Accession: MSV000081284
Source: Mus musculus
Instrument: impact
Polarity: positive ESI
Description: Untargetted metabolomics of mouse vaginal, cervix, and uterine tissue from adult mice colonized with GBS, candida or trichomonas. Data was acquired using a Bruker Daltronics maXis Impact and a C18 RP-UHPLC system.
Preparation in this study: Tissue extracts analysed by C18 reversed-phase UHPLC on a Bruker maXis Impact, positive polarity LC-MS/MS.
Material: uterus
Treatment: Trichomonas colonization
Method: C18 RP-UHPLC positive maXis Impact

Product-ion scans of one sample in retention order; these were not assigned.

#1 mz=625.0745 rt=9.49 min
477.9847 4
540.0002 10
558.0090 4
622.0219 100
623.0251 18
625.0788 3

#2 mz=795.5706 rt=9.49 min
146.9810 28
184.0717 100
599.4947 6
655.5620 10
723.4842 5
749.4999 6
782.5563 14
783.5642 6
793.5140 8
794.0264 8

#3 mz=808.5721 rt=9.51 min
146.9807 38
184.0720 100
603.5280 10
625.5090 20
626.5126 8
627.5211 8
749.4995 22
750.5030 10
751.5148 8
808.5690 39

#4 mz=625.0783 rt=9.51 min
477.9836 5
539.9987 11
558.0103 4
622.0212 100
623.0233 17
625.0758 4

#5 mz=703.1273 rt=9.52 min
184.0716 100
185.0758 6
223.0618 10
226.9501 7
299.0658 7
339.2885 6
355.0653 14
356.0681 5
359.0262 8
703.1232 69

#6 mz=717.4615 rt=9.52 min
184.0708 64
577.5163 8
715.4981 27
717.4646 100

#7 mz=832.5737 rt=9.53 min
146.9802 80
184.0723 75
649.5090 88
650.5105 44
651.5197 21
773.4980 70
774.5040 36
775.5114 21
830.6213 32
832.5733 100

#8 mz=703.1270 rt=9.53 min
158.9632 4
184.0721 100
185.0753 4
226.9497 4
299.0599 7
339.2855 6
355.0659 3
359.0272 4
701.4550 3
703.1239 48

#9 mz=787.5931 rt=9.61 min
146.9802 5
184.0715 100
185.0744 5
784.5627 4

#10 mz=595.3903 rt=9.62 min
158.9644 5
226.9514 6
252.8793 11
595.3892 100

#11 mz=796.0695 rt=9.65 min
146.9795 34
184.0711 100
185.0760 8
599.4921 10
613.4750 8
655.5528 9
723.4907 10
737.4632 10
749.4987 8
782.5601 18

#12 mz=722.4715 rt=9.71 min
184.0711 21
216.9217 4
226.9485 6
664.4514 6
722.4695 100

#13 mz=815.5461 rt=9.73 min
146.9801 6
184.0711 100
185.0745 10
207.9957 6
627.5218 4
628.5294 4
811.5928 4
812.5937 9
815.5452 38

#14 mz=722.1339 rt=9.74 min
184.0713 49
311.2929 6
339.3206 7
540.4609 9
722.1337 100

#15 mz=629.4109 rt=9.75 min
226.9502 4
283.2617 8
284.2641 7
311.2880 5
312.2922 4
370.3175 3
626.5627 8
627.5276 3
627.5704 5
629.4124 100

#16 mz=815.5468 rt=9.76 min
146.9798 6
184.0709 100
185.0742 13
207.9943 4
627.5267 6
757.5052 3
782.5593 3
812.5997 6
813.6016 4
815.5494 71

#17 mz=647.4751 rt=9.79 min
335.2119 8
391.2398 4
629.7420 4
644.0858 19
644.4176 33
644.7523 19
645.0858 9
645.4240 5
647.4740 100

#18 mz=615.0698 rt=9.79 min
283.2709 4
327.3353 3
388.2356 4
611.9195 5
612.4026 5
612.9120 4
613.4476 3
615.0702 100

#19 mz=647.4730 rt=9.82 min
335.2152 11
644.0889 14
644.4232 14
644.7577 12
645.0933 4
645.4241 5
645.4631 5
647.4747 100

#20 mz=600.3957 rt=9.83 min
90.9759 5
158.9634 15
226.9502 8
600.3961 100

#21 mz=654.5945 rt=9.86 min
255.2297 7
269.2444 37
270.2491 6
283.2599 100
284.2614 19
297.2745 63
298.2794 17
311.2885 50
312.2925 19
654.5915 46

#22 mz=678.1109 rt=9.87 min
200.9487 4
297.2710 9
309.2717 6
674.4926 39
675.4161 4
675.4939 24
675.9299 4
676.4673 4
676.5189 4
678.1092 100

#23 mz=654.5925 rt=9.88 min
255.2278 11
269.2451 47
270.2454 12
283.2588 100
284.2633 27
297.2742 82
298.2765 16
311.2894 59
312.2917 13
654.5944 64

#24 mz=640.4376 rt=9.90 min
255.2263 7
265.9677 5
283.2589 28
284.2619 8
311.2866 17
638.6057 6
638.7476 11
640.4341 100

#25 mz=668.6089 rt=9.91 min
283.2595 100
284.2628 18
309.2767 4
311.2894 84
312.2939 19
668.6079 43

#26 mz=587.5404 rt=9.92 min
90.9739 4
129.9847 2
158.9632 3
226.9469 3
584.3884 3
585.3846 37
585.4615 6
585.7159 38
587.5414 100

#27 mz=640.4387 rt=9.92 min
117.0919 5
145.0990 8
255.2276 12
283.2593 41
284.2613 7
311.2894 22
312.2963 9
638.5927 5
638.6588 5
640.4360 100

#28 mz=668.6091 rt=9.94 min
283.2595 100
284.2625 21
311.2899 92
312.2936 20
668.6078 41

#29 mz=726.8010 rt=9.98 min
158.9626 5
184.0724 7
216.9214 6
218.9159 7
226.9471 7
311.2928 7
337.2664 6
723.5341 6
724.6732 6
726.8074 100

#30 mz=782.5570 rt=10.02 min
146.9798 42
184.0710 100
185.0745 4
577.5096 12
578.5152 6
599.4916 20
600.4925 6
723.4835 22
724.4834 10
782.5536 31

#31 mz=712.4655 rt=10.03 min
216.9182 5
528.4690 6
535.2966 5
591.3460 5
647.3513 5
647.4062 11
648.4056 6
665.4213 7
709.4417 5
712.4664 100

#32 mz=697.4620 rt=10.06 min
129.9863 7
158.9648 11
226.9489 27
309.2813 9
310.2757 6
311.2860 24
620.5209 13
694.6245 15
695.6067 6
697.4540 100

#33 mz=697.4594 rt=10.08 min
158.9622 10
184.0737 9
216.9222 7
226.9470 24
309.2772 12
311.2906 29
620.5120 8
694.6176 7
695.6293 7
697.4551 100

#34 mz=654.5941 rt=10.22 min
226.9459 17
255.2273 10
269.2449 49
283.2594 100
284.2642 24
297.2767 69
298.2782 12
311.2917 53
312.2937 15
654.5947 90

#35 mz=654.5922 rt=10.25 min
158.9630 10
226.9474 12
269.2442 33
283.2590 100
284.2636 19
297.2751 58
298.2775 13
311.2920 49
312.2925 11
654.5952 56

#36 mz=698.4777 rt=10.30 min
90.9748 6
158.9634 17
226.9494 38
265.9596 5
309.2766 7
311.2891 11
359.2102 6
682.4326 8
696.7793 6
698.4763 100

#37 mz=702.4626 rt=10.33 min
158.9622 18
226.9485 88
227.9542 7
265.9607 7
362.9235 11
698.9795 54
699.4783 52
699.9912 13
700.5054 20
702.4653 100

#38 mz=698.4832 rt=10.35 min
90.9765 11
129.9861 10
158.9624 19
226.9480 51
311.2877 23
673.1064 9
695.1768 6
696.6511 5
696.7871 23
698.4798 100

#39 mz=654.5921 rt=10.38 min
216.9209 11
255.2259 11
269.2441 54
283.2600 100
284.2647 22
297.2742 60
298.2779 15
311.2903 52
312.2938 12
654.5953 50

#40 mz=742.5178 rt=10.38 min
226.9493 16
255.2283 36
265.9577 17
283.2592 100
284.2645 25
311.2893 35
312.2898 16
340.3165 42
716.8148 14
742.5151 80

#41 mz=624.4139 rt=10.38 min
477.9802 4
539.9973 10
558.0060 3
622.0195 100
624.4171 5

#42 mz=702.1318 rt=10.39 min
158.9635 35
226.9494 77
362.9241 14
698.4776 21
698.9781 63
699.4064 25
699.4771 34
700.4161 17
700.4966 14
702.1292 100

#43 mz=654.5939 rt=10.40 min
226.9491 23
255.2302 13
269.2437 40
270.2498 11
283.2598 100
284.2638 23
297.2759 63
298.2796 13
311.2892 51
654.5954 49

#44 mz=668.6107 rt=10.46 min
158.9622 5
226.9500 12
283.2598 100
284.2644 19
311.2910 87
312.2943 20
668.6078 38

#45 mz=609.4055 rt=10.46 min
90.9779 3
129.9878 9
158.9618 4
200.9524 5
226.9477 6
265.9609 3
298.9567 3
606.3771 3
607.4034 3
609.4070 100

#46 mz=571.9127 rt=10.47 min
129.9853 20
158.9621 11
216.9201 8
226.9466 9
569.4628 7
571.9117 100

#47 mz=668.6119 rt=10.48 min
90.9762 4
158.9621 9
226.9481 16
283.2601 100
284.2639 14
311.2906 88
312.2946 27
668.6118 38

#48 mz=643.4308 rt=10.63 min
129.9875 8
158.9643 10
216.9208 10
226.9487 16
265.9665 8
283.2607 10
640.4193 6
640.5887 6
641.9119 8
643.4307 100

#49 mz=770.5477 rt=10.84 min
158.9620 19
226.9493 99
283.2601 73
284.2636 22
311.2911 100
312.2950 20
340.3205 45
362.9220 21
368.3466 29
770.5461 90

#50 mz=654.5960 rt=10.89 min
158.9615 12
226.9494 28
255.2286 13
269.2445 53
283.2610 100
284.2652 25
297.2779 62
298.2799 11
311.2909 54
654.6001 42

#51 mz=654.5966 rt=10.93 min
216.9211 15
226.9487 33
255.2303 16
269.2443 38
283.2615 100
284.2641 26
297.2766 69
298.2789 17
311.2914 39
654.5972 46

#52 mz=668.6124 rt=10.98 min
90.9759 6
158.9644 12
226.9499 23
283.2610 100
284.2639 21
311.2927 96
312.2943 21
648.1038 8
648.7668 5
668.6122 46

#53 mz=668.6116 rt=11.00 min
90.9756 6
158.9644 9
226.9510 22
283.2605 100
284.2639 17
311.2921 85
312.2948 20
648.4332 5
668.6144 38

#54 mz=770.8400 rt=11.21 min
90.9767 6
129.9884 5
158.9644 19
226.9502 100
227.9544 4
265.9594 13
294.9367 8
362.9258 16
430.9077 12
727.4697 4

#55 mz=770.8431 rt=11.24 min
90.9757 4
129.9870 3
158.9631 20
226.9497 100
227.9548 4
265.9557 9
294.9386 11
362.9243 23
363.9282 3
430.9070 9

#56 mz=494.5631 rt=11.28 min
85.1009 2
90.9762 14
158.9634 20
226.9513 14
242.2824 2
494.5627 100

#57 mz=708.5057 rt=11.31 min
439.2005 11
495.2641 72
496.2646 17
551.3238 100
552.3253 34
607.3858 90
608.3904 42
663.4506 89
664.4517 36
665.4507 11

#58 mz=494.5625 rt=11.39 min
90.9768 15
158.9634 19
226.9508 18
242.2799 3
494.5646 100

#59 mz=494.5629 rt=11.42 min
90.9766 12
158.9631 15
226.9490 7
242.2821 2
494.5633 100

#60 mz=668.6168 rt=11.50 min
158.9638 9
226.9514 22
265.9606 5
283.2621 85
284.2665 16
311.2943 100
312.2977 22
668.6146 39

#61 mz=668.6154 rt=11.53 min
158.9641 14
226.9507 25
265.9612 6
283.2626 97
284.2654 21
285.2676 3
311.2938 100
312.2962 21
313.3000 4
668.6144 49

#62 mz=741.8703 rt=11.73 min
129.9860 20
158.9644 19
197.9754 12
226.9523 100
265.9616 93
266.9640 14
362.9218 9
401.9398 10
430.9085 9
599.5012 13

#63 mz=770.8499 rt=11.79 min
90.9761 4
129.9867 3
158.9649 14
226.9512 100
227.9549 6
265.9634 7
294.9366 8
362.9252 16
430.9127 13

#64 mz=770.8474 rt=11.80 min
90.9764 4
158.9643 22
226.9514 100
265.9620 6
294.9390 5
362.9260 22
430.9161 12

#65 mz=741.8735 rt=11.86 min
129.9875 20
158.9641 18
197.9769 13
226.9521 87
265.9622 100
333.9521 8
362.9265 9
401.9338 12
469.9222 7
599.5021 11

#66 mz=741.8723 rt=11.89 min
129.9891 21
158.9652 25
197.9758 10
200.9548 6
226.9525 88
265.9616 100
362.9261 12
401.9344 14
430.9194 5
721.1581 7
